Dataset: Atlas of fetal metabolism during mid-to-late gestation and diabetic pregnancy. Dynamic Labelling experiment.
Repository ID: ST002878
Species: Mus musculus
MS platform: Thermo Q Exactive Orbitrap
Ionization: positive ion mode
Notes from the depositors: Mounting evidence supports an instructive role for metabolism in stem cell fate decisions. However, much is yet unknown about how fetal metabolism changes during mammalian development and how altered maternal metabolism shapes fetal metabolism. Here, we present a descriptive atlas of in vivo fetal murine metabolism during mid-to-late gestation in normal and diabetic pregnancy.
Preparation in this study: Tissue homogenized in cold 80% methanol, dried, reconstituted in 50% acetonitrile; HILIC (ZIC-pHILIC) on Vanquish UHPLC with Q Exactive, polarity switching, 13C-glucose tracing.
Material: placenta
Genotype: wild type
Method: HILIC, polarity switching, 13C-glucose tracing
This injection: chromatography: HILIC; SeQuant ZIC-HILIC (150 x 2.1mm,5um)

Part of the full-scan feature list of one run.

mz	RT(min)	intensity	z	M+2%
174.1119	22.34	3.3e3	-	-
157.0604	22.34	3.3e3	-	-
322.9039	22.34	3.1e3	-	-
202.1066	22.34	3.0e3	-	-
140.1066	22.34	3.0e3	-	-
214.1428	22.34	2.8e3	-	-
223.1682	22.34	2.8e3	-	-
162.0756	22.34	2.8e3	-	-
372.0318	22.34	2.6e3	-	-
240.1220	22.34	2.5e3	-	-
96.0639	22.34	2.5e3	-	-
112.0756	22.39	8.4e3	-	-
136.0753	22.39	7.5e3	-	-
297.9245	22.39	6.3e3	-	-
200.9379	22.39	3.1e3	-	-
173.1360	22.39	2.4e3	-	-
378.8733	22.45	1.3e4	-	-
360.8627	22.45	1.1e4	-	-
72.0448	22.45	8.2e3	-	-
165.0082	22.45	6.8e3	-	-
340.9144	22.45	3.2e3	-	-
140.9711	22.50	5.7e4	-	-
422.8628	22.50	1.1e4	-	-
444.8451	22.50	8.2e3	-	-
460.8207	22.50	6.9e3	-	-
300.9087	22.50	5.6e3	-	-
544.8033	22.50	3.7e3	-	-
137.0593	22.50	3.6e3	-	-
280.1202	22.50	3.6e3	-	-
528.8265	22.50	3.5e3	-	-
218.9480	22.56	4.6e4	-	-
300.8962	22.56	1.8e4	-	-
362.8963	22.56	1.8e4	-	-
240.9295	22.56	1.3e4	-	-
400.8551	22.56	1.1e4	-	-
466.8264	22.56	5.7e3	-	-
422.8369	22.56	5.2e3	-	-
344.8861	22.56	4.6e3	-	-
280.9345	22.56	4.0e3	-	-
462.8550	22.56	3.3e3	-	-
143.1062	22.61	1.0e4	-	-
322.8780	22.61	8.8e3	-	-
366.8678	22.61	8.3e3	-	-
240.9425	22.61	6.5e3	-	-
488.8081	22.61	5.4e3	-	-
96.0446	22.61	4.9e3	-	-
572.7898	22.61	4.8e3	-	-
108.0444	22.61	3.6e3	-	-
85.0763	22.61	3.5e3	-	-
146.9251	22.61	3.1e3	-	-
284.9193	22.67	9.4e3	-	-
115.0501	22.67	8.5e3	-	-
388.8494	22.67	6.8e3	-	-
550.8097	22.67	4.9e3	-	-
87.0443	22.67	3.8e3	-	-
123.0915	22.67	2.8e3	-	-
118.9895	22.67	2.7e3	-	-
142.0052	22.72	1.2e4	-	-
306.9007	22.72	8.5e3	-	-
262.9118	22.72	7.3e3	-	-
188.1751	22.72	6.2e3	-	-
467.9857	22.72	6.0e3	-	-
484.8935	22.72	5.5e3	-	-
346.8934	22.72	4.3e3	-	-
202.9331	22.72	3.5e3	-	-
73.0652	22.72	3.0e3	-	-
286.9271	22.77	1.9e4	-	-
88.0396	22.77	9.3e3	-	-
272.9140	22.77	7.3e3	-	-
423.9593	22.77	6.8e3	-	-
124.0755	22.77	6.5e3	-	-
97.0398	22.77	5.9e3	-	-
356.8543	22.77	4.6e3	-	-
169.0966	22.77	4.4e3	-	-
463.9516	22.77	4.1e3	-	-
418.8698	22.77	3.9e3	-	-
280.9223	22.77	2.7e3	-	-
404.4333	22.83	7.8e3	-	-
393.4423	22.83	6.9e3	-	-
290.8830	22.83	6.6e3	-	-
498.8287	22.83	6.6e3	-	-
316.9037	22.83	6.1e3	-	-
351.4512	22.83	5.9e3	-	-
100.9791	22.83	5.6e3	-	-
312.9065	22.83	4.3e3	-	-
202.9453	22.83	4.0e3	-	-
396.8468	22.83	3.4e3	-	-
552.8084	22.88	8.1e4	-	-
102.0551	22.88	7.1e4	-	-
486.8368	22.88	6.1e4	-	-
424.8625	22.88	5.1e4	-	-
658.7722	22.88	4.1e4	-	-
592.8000	22.88	3.6e4	-	-
508.8449	22.88	3.2e4	-	-
530.8267	22.88	3.0e4	-	-
216.0657	22.88	2.8e4	-	-
435.8537	22.88	2.7e4	-	-
592.8262	22.88	2.5e4	-	-
393.8627	22.88	2.3e4	-	-
676.8087	22.88	2.2e4	-	-
